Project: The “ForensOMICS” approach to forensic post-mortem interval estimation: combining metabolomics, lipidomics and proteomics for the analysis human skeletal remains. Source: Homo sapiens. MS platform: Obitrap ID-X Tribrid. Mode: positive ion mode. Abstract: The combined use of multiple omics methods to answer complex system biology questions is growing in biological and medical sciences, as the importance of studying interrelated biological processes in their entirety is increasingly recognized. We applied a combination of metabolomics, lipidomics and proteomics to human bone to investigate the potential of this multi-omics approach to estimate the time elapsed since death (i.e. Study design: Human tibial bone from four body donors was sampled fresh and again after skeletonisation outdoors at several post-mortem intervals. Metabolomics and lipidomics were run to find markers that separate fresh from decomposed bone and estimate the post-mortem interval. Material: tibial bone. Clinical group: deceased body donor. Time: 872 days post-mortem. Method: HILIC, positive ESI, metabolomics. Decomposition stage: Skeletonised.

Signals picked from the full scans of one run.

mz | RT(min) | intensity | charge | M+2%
528.388 | 1.74 | 4.1e5 | - | -
475.378 | 1.74 | 4.1e5 | - | -
491.334 | 1.74 | 4.1e5 | - | -
354.336 | 1.74 | 4.1e5 | - | -
588.461 | 1.74 | 4.1e5 | - | -
454.389 | 1.74 | 4.0e5 | - | -
563.429 | 1.74 | 4.0e5 | - | -
452.373 | 1.74 | 3.9e5 | - | -
592.935 | 1.74 | 3.8e5 | - | -
364.342 | 1.74 | 3.7e5 | - | -
556.458 | 1.74 | 3.7e5 | - | -
391.342 | 1.74 | 3.7e5 | - | -
383.315 | 1.74 | 3.7e5 | - | -
133.101 | 1.74 | 3.7e5 | - | -
253.216 | 1.74 | 3.6e5 | - | -
231.210 | 1.74 | 3.6e5 | - | -
622.503 | 1.74 | 3.4e5 | - | -
758.597 | 1.74 | 3.4e5 | - | -
711.504 | 1.74 | 3.3e5 | - | -
325.273 | 1.74 | 3.2e5 | - | -
529.425 | 1.74 | 3.2e5 | - | -
463.399 | 1.74 | 3.0e5 | - | -
244.190 | 1.74 | 2.9e5 | - | -
289.237 | 1.74 | 2.8e5 | - | -
151.096 | 1.74 | 2.6e5 | - | -
356.315 | 1.75 | 6.2e5 | - | -
328.320 | 1.75 | 5.0e5 | - | -
402.300 | 1.75 | 4.8e5 | - | -
466.352 | 1.75 | 4.6e5 | - | -
362.268 | 1.75 | 4.5e5 | - | -
149.132 | 1.75 | 4.4e5 | - | -
703.000 | 1.75 | 4.4e5 | - | -
369.319 | 1.75 | 4.2e5 | - | -
392.279 | 1.75 | 4.1e5 | - | -
536.429 | 1.75 | 3.8e5 | - | -
243.210 | 1.75 | 3.4e5 | - | -
488.394 | 1.75 | 3.3e5 | - | -
425.364 | 1.75 | 3.1e5 | - | -
645.432 | 1.75 | 3.1e5 | - | -
458.347 | 1.76 | 3.7e5 | - | -
